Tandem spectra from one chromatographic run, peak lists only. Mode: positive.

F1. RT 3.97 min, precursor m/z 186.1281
<pre>
163.117=100
181.127=41
145.104=36
186.129=13
93.036=12
127.095=8
75.027=7
179.979=7
182.145=7
135.085=7
145.937=6
153.958=6
163.078=5
163.939=5
79.020=5
107.051=5
140.001=4
113.963=4
</pre>

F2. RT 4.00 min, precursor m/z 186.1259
<pre>
163.114=100
181.127=46
145.104=22
127.094=14
107.053=14
89.042=12
164.060=10
138.975=8
145.014=7
93.033=6
162.006=6
165.112=5
139.079=5
79.018=5
95.017=5
148.964=4
181.219=3
</pre>

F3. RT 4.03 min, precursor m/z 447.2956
<pre>
447.292=100
402.863=12
412.979=7
414.914=6
359.265=6
409.112=6
283.069=5
370.104=5
425.958=5
439.028=5
445.303=5
259.967=5
187.105=4
233.991=4
424.459=4
428.073=4
360.032=4
342.959=4
</pre>

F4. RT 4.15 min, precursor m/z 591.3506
<pre>
278.192=100
279.194=19
280.196=10
543.000=6
169.941=5
481.387=5
197.971=4
117.067=3
500.725=3
415.001=3
221.118=3
549.511=3
223.950=3
460.989=3
489.101=3
283.771=3
89.060=3
191.087=3
</pre>

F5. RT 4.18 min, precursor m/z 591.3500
<pre>
278.190=100
279.194=21
233.135=16
191.088=13
155.087=4
218.111=3
136.014=3
279.149=3
205.097=2
243.186=2
250.969=2
329.083=2
164.946=2
568.052=2
435.977=2
556.811=2
</pre>

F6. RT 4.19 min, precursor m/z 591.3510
<pre>
278.190=100
279.191=13
233.128=12
155.090=4
117.072=3
205.103=3
191.086=3
183.973=3
203.092=2
215.045=2
513.916=2
</pre>

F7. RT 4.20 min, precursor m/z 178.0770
<pre>
178.078=100
119.048=33
168.965=10
172.954=9
168.018=9
154.994=8
120.044=7
145.988=7
135.115=5
</pre>

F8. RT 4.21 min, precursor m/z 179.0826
<pre>
179.084=100
119.048=47
168.041=20
176.061=18
125.064=16
152.977=14
149.058=11
97.989=10
95.084=9
153.124=7
</pre>

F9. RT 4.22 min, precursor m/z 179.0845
<pre>
179.084=100
119.049=14
91.054=12
83.053=11
167.035=10
177.009=10
176.062=10
152.967=9
143.078=8
172.957=7
97.968=6
119.013=6
177.074=6
158.105=5
</pre>

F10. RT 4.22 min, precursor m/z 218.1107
<pre>
203.082=100
218.109=79
202.078=60
151.027=36
194.935=35
166.975=31
190.073=27
198.048=25
216.089=21
</pre>

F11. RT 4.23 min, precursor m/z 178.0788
<pre>
178.078=100
91.056=15
176.059=9
136.930=6
119.047=5
83.931=4
135.925=4
</pre>

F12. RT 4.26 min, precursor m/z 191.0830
<pre>
191.086=100
189.074=10
165.064=9
156.093=7
139.980=7
168.091=6
177.043=5
178.995=5
93.019=4
135.087=4
164.059=4
105.068=3
</pre>

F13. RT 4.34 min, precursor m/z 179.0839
<pre>
179.085=100
119.050=32
176.062=17
173.990=12
167.030=11
163.135=9
166.056=8
175.973=8
135.117=7
144.979=6
164.119=6
120.079=5
158.044=5
</pre>

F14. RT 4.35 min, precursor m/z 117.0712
<pre>
117.069=100
115.054=14
91.054=13
93.039=7
</pre>

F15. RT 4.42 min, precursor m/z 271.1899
<pre>
271.190=100
192.127=17
235.097=17
252.945=13
218.951=10
202.939=10
266.985=10
167.022=9
235.169=9
82.944=8
152.946=8
118.995=8
198.931=7
264.893=7
172.086=6
218.111=6
248.059=6
192.953=5
</pre>

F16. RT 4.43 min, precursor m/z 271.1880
<pre>
271.189=100
266.912=6
135.056=6
256.917=5
81.069=5
194.940=4
250.889=4
176.032=4
212.960=4
96.086=3
235.123=3
161.132=3
237.102=3
</pre>

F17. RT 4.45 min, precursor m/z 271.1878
<pre>
271.190=100
266.093=11
254.251=9
253.179=7
260.045=6
253.064=6
167.023=5
208.052=5
137.105=4
151.075=3
228.924=3
269.006=3
</pre>

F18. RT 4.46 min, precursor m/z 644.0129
<pre>
644.005=100
428.488=15
395.027=13
594.942=13
276.153=12
254.850=11
567.064=9
433.671=9
371.235=8
260.915=8
410.993=8
478.945=8
599.174=8
132.002=8
149.024=8
275.151=8
560.024=8
266.954=7
</pre>

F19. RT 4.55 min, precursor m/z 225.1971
<pre>
225.198=100
165.059=16
137.094=13
203.087=12
118.000=8
182.058=8
129.954=8
179.064=8
155.981=7
214.910=7
126.956=6
142.973=6
100.111=5
209.887=5
200.998=5
</pre>

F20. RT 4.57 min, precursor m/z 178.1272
<pre>
119.051=100
176.056=41
156.973=37
152.988=36
91.052=30
116.067=25
</pre>

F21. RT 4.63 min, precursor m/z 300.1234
<pre>
268.096=100
269.098=16
286.110=14
184.111=9
212.111=4
300.121=4
287.110=3
168.082=2
</pre>

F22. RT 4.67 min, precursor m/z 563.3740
<pre>
563.382=100
208.957=16
447.201=10
116.916=8
134.014=8
322.111=8
446.057=8
509.969=8
546.679=8
296.877=8
495.908=8
267.191=7
273.156=7
384.079=7
304.902=7
310.999=7
442.095=7
495.037=6
</pre>

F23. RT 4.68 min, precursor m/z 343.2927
<pre>
240.233=100
241.241=28
341.255=14
190.969=12
141.125=11
260.053=11
81.069=10
274.060=10
125.045=10
218.070=10
222.091=10
167.075=9
205.142=9
293.119=8
155.980=8
202.920=8
214.125=8
341.079=8
</pre>

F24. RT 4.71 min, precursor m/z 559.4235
<pre>
117.090=100
233.172=44
524.395=33
542.390=33
541.386=27
403.187=24
427.059=24
525.072=24
507.140=24
141.026=23
493.992=21
143.014=21
290.073=21
501.120=21
515.210=21
542.302=21
220.104=20
355.005=20
</pre>

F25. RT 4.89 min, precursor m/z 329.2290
<pre>
329.229=100
284.924=10
312.675=8
327.163=6
287.032=6
256.120=6
174.993=6
161.007=5
221.125=5
95.085=5
284.099=5
311.127=5
167.010=4
327.009=4
98.981=4
172.863=4
252.996=4
301.022=4
</pre>

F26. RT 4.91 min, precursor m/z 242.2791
<pre>
143.013=100
181.102=59
86.097=48
226.214=48
127.149=44
195.125=43
156.102=41
185.957=37
</pre>

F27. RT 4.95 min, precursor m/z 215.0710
<pre>
215.072=100
212.104=80
137.102=33
123.119=30
133.974=29
184.111=29
175.036=28
74.932=22
167.943=21
210.221=21
149.932=19
133.100=18
184.953=18
192.963=17
143.935=16
101.949=16
116.995=13
</pre>

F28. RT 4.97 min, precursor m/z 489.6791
<pre>
489.679=100
342.118=67
268.097=54
328.102=26
334.098=24
333.114=20
316.086=19
269.100=11
184.113=10
314.087=10
298.076=10
212.107=10
343.121=7
388.107=6
319.099=4
335.100=4
280.065=4
317.090=3
</pre>

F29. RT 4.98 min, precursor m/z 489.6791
<pre>
489.679=100
342.118=69
268.097=62
328.102=26
334.097=26
316.086=21
333.114=19
269.101=11
314.088=10
212.108=10
184.113=10
298.076=10
343.121=8
388.106=8
319.099=5
286.108=4
335.100=4
280.066=3
</pre>

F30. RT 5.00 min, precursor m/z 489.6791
<pre>
489.679=100
342.118=69
268.097=63
334.097=27
328.103=27
333.114=22
316.087=20
269.101=12
298.075=10
184.112=10
212.107=9
314.087=9
388.108=8
319.098=7
343.121=6
335.102=4
280.065=4
286.108=4
</pre>

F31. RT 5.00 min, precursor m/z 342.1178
<pre>
268.097=100
342.117=83
333.115=29
334.097=23
328.102=20
269.101=19
212.109=17
184.110=15
316.089=13
314.090=12
298.076=11
185.119=10
213.112=8
286.106=7
317.087=5
332.058=5
91.055=5
319.096=4
</pre>

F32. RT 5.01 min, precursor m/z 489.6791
<pre>
489.679=100
342.118=72
268.097=64
328.103=27
334.097=27
316.086=22
333.115=20
212.107=13
269.100=12
298.076=11
314.087=10
184.112=9
343.122=8
388.108=7
319.098=6
335.100=5
317.089=4
280.065=4
</pre>

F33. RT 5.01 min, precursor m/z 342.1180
<pre>
268.098=100
342.116=79
184.114=25
212.108=24
333.116=21
269.102=18
316.085=17
328.100=16
334.097=16
314.089=12
327.086=6
319.109=6
286.105=5
333.292=5
338.087=4
335.100=4
286.062=4
314.057=4
</pre>

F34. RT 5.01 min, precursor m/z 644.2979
<pre>
336.121=100
268.097=90
489.679=69
342.118=42
490.181=39
314.139=38
269.101=16
328.102=12
333.114=11
490.682=11
314.088=9
315.141=7
316.086=7
286.107=6
212.108=6
334.097=6
343.122=5
184.112=4
</pre>

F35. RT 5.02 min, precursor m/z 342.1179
<pre>
342.118=100
268.098=52
333.114=24
334.093=16
184.113=15
328.103=12
269.101=12
316.086=12
212.108=7
286.109=5
298.073=5
335.103=3
314.087=3
294.103=3
185.115=2
340.132=2
333.352=2
327.080=2
</pre>

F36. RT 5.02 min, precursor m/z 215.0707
<pre>
215.071=100
184.114=36
204.064=15
212.105=13
113.963=10
131.976=6
199.045=6
179.923=6
209.099=4
121.020=4
200.035=4
208.969=4
213.066=4
209.034=3
168.079=3
213.108=3
187.927=3
203.804=3
</pre>

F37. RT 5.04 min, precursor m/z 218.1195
<pre>
215.070=100
218.117=49
204.064=41
184.114=35
212.108=25
190.051=21
213.069=20
103.005=12
216.075=8
201.054=6
190.121=5
162.095=5
203.766=4
121.014=4
206.067=4
199.051=4
177.092=4
206.946=3
</pre>

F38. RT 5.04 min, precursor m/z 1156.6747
<pre>
336.123=100
1156.681=63
538.326=35
945.539=27
443.251=22
232.097=21
539.316=20
337.121=19
317.188=17
214.081=16
488.279=16
425.226=16
669.434=15
327.169=14
1146.679=14
881.599=13
556.337=13
714.443=12
</pre>

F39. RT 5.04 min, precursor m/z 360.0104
<pre>
268.097=100
342.121=37
184.115=23
328.106=19
334.091=12
314.136=12
315.157=9
212.101=9
342.080=8
357.134=8
282.009=8
105.035=7
176.109=7
286.118=7
321.138=7
95.080=7
242.117=7
300.072=7
</pre>

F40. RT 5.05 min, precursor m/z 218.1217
<pre>
215.069=100
204.063=74
184.114=49
212.107=49
190.050=24
185.120=20
213.067=18
103.005=17
203.794=12
205.080=11
121.016=9
190.089=9
162.091=8
137.078=7
195.061=7
128.063=7
117.068=6
191.085=6
</pre>

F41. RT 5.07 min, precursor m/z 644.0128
<pre>
336.120=100
268.097=52
314.139=33
342.117=10
489.682=8
269.103=6
315.147=6
212.109=5
333.112=4
490.185=4
644.015=4
286.107=3
337.122=2
</pre>

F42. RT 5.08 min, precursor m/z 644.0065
<pre>
336.120=100
268.099=19
314.139=16
308.091=4
337.126=3
376.033=3
315.142=3
301.085=3
336.067=3
605.706=3
387.869=3
568.800=2
292.105=2
333.119=2
542.222=2
159.018=2
309.088=2
</pre>

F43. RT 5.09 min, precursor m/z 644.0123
<pre>
336.120=100
644.018=27
268.098=26
314.136=9
333.104=6
349.025=6
145.092=6
352.157=5
498.056=5
316.080=5
489.671=5
544.769=5
605.040=5
286.095=5
254.882=4
478.076=4
413.123=4
526.064=4
</pre>

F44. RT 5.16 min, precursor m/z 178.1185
<pre>
172.954=100
119.045=67
150.067=52
131.001=46
135.086=37
</pre>

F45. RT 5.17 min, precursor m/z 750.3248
<pre>
336.122=100
437.191=28
337.128=13
338.126=9
634.998=7
706.895=7
127.090=6
704.036=6
678.036=6
523.049=6
503.016=5
252.137=5
293.970=5
592.362=5
622.693=5
131.005=5
512.201=5
556.857=5
</pre>

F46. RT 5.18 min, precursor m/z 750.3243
<pre>
336.121=100
437.193=39
337.117=22
291.296=12
467.270=11
438.195=11
338.127=8
430.137=8
719.543=8
337.091=8
457.976=7
433.253=7
181.951=6
439.211=6
542.136=6
618.929=6
95.086=6
458.975=6
</pre>

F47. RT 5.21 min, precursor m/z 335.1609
<pre>
335.165=100
333.202=13
263.170=11
310.064=8
227.198=8
308.102=7
228.913=7
99.988=7
147.000=7
277.287=7
280.086=6
198.997=6
323.015=6
333.115=6
258.905=6
280.236=6
290.174=6
332.953=5
</pre>

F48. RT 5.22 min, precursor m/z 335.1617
<pre>
335.162=100
236.279=11
117.090=9
133.083=9
308.089=8
228.803=7
181.887=7
325.714=7
141.064=6
181.108=6
332.215=6
268.061=5
129.067=5
263.146=5
273.241=5
315.222=5
236.995=5
239.165=5
</pre>

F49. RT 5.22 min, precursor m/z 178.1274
<pre>
139.037=100
119.042=76
172.953=62
172.929=45
149.060=38
</pre>

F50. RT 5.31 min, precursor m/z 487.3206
<pre>
326.086=100
136.914=67
473.231=67
354.184=65
353.094=62
400.212=60
442.189=56
167.120=52
393.908=52
218.106=50
226.967=48
248.227=46
382.971=46
290.174=35
399.141=35
394.069=33
419.162=33
</pre>

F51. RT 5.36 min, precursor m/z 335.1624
<pre>
335.162=100
308.085=5
333.202=4
177.129=3
151.093=3
141.064=2
279.239=2
324.101=2
289.101=2
332.210=2
317.110=2
175.028=2
315.107=2
272.123=1
</pre>

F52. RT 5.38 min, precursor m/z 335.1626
<pre>
335.161=100
99.993=4
177.128=3
296.069=3
285.229=3
279.236=3
119.082=3
204.032=3
239.025=3
314.832=3
85.101=3
217.862=3
269.055=3
150.057=2
184.882=2
245.924=2
207.009=2
227.196=2
</pre>

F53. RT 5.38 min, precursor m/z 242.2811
<pre>
242.285=100
85.097=14
208.044=10
111.120=9
175.146=8
214.914=7
223.167=7
157.066=7
180.979=5
230.105=5
123.114=5
</pre>

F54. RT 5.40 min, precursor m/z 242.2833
<pre>
242.286=100
241.177=16
242.245=10
241.105=6
242.177=5
241.147=4
240.911=3
</pre>

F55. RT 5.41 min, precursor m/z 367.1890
<pre>
367.193=100
199.043=13
165.094=10
167.936=9
258.927=9
323.173=8
268.002=8
251.185=8
264.985=8
359.238=8
188.071=8
275.076=7
165.069=7
315.043=6
189.045=5
310.911=5
349.003=5
</pre>

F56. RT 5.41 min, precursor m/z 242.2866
<pre>
242.283=100
85.101=12
233.917=5
149.932=4
</pre>

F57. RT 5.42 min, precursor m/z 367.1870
<pre>
367.190=100
350.874=12
365.135=10
193.108=9
149.136=8
275.008=8
283.028=8
177.115=8
269.939=8
117.993=7
352.193=7
328.208=6
187.101=6
278.884=6
277.905=6
365.192=6
281.178=5
317.163=5
</pre>

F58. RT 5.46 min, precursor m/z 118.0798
<pre>
115.055=100
76.928=91
</pre>

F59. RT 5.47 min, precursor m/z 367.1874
<pre>
367.187=100
219.014=14
363.246=12
363.379=10
128.944=9
256.082=9
214.970=9
327.206=8
131.084=8
339.222=8
184.191=8
332.234=7
304.371=7
185.951=6
325.167=6
186.994=5
</pre>

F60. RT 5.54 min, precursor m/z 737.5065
<pre>
737.508=100
641.803=10
270.055=10
510.004=9
734.557=8
652.935=8
175.135=7
183.119=7
423.003=7
129.103=7
727.888=7
161.119=6
191.005=6
337.941=6
461.249=6
581.593=6
728.212=5
226.871=5
</pre>

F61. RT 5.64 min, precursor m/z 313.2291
<pre>
268.093=100
311.222=40
113.096=39
184.112=33
212.104=27
281.912=24
131.084=24
269.186=22
137.953=21
237.233=19
311.295=19
80.946=18
178.168=18
185.151=18
269.107=18
113.059=17
164.948=16
95.085=15
</pre>

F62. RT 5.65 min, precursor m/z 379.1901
<pre>
379.188=100
203.027=8
269.927=8
321.211=7
294.895=6
334.984=6
175.152=6
377.220=6
319.147=5
151.052=4
164.931=4
344.892=4
205.049=4
</pre>

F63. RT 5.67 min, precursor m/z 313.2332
<pre>
313.236=100
268.096=14
218.022=9
187.109=8
97.100=8
196.109=8
268.121=8
123.111=7
204.094=7
280.931=7
179.107=6
254.143=6
269.096=5
193.102=5
</pre>

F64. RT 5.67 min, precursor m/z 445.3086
<pre>
445.315=100
105.035=10
346.830=10
382.945=9
212.987=9
204.958=8
405.986=8
99.988=8
191.143=8
377.222=8
215.175=7
426.231=6
212.168=6
422.919=6
247.019=5
</pre>

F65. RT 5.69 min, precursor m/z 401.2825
<pre>
367.004=100
149.987=98
399.271=77
283.053=75
372.006=67
387.011=67
341.247=65
145.102=63
117.959=58
291.227=56
295.877=56
368.125=56
74.930=52
298.860=52
368.006=52
336.931=50
265.904=48
296.294=46
</pre>

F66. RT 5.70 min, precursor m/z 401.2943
<pre>
81.069=100
357.002=74
328.235=49
346.998=46
341.820=43
206.994=42
274.927=39
233.192=38
355.215=38
219.079=33
148.967=28
340.233=26
326.153=25
255.859=23
</pre>

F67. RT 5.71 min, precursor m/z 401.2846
<pre>
401.289=100
399.246=10
399.135=9
348.865=8
228.948=7
346.989=7
199.071=7
96.083=6
274.000=6
327.211=6
207.210=6
367.006=6
337.866=6
358.247=6
243.936=5
347.215=5
319.119=5
342.258=5
</pre>

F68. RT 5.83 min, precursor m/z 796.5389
<pre>
796.550=100
354.237=15
381.190=13
720.513=11
179.075=11
398.997=11
312.681=10
450.773=9
309.084=8
345.914=8
549.046=8
433.194=7
164.934=7
486.088=7
391.271=6
413.177=6
458.847=6
233.072=6
</pre>

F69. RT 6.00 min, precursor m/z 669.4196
<pre>
669.412=100
666.466=14
101.058=11
495.241=11
292.929=11
635.030=11
289.126=10
436.228=9
311.261=9
433.189=9
470.884=9
214.114=8
235.196=8
169.035=8
177.106=8
393.114=8
586.920=7
331.165=7
</pre>

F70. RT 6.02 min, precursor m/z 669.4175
<pre>
669.423=100
557.043=6
282.275=6
330.161=6
134.921=6
145.073=6
296.877=6
389.877=5
447.132=5
225.010=5
170.090=5
622.045=5
391.197=5
348.263=4
667.245=4
519.676=4
635.459=4
271.160=4
</pre>

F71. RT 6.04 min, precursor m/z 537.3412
<pre>
537.344=100
187.095=10
457.357=7
203.124=7
328.908=7
293.017=6
471.967=6
166.076=6
183.093=6
363.219=6
309.225=6
535.062=6
535.189=5
522.164=5
457.727=4
453.276=4
</pre>

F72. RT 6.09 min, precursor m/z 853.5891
<pre>
853.591=100
476.109=11
187.071=6
850.616=6
219.123=6
133.971=5
371.105=5
828.963=5
439.783=4
422.960=4
833.608=4
784.992=4
827.082=4
850.664=4
850.036=4
479.950=4
768.929=4
</pre>

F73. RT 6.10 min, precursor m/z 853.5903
<pre>
853.591=100
469.978=7
175.131=7
449.466=7
850.999=7
307.185=6
819.109=6
849.650=6
794.281=6
466.353=5
808.024=5
807.987=4
103.042=4
418.853=4
464.960=4
623.297=4
738.729=4
497.281=3
</pre>

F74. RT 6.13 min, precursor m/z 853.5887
<pre>
853.588=100
784.233=9
850.605=9
86.096=8
384.918=8
355.959=8
500.997=8
292.707=6
80.949=6
469.863=6
849.617=6
563.809=5
233.116=5
284.856=5
466.337=5
475.188=5
755.993=5
160.081=5
</pre>

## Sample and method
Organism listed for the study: Homo sapiens
Instrument: maXis
Study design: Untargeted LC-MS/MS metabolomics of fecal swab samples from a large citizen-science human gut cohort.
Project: AmericanGut3K dataset
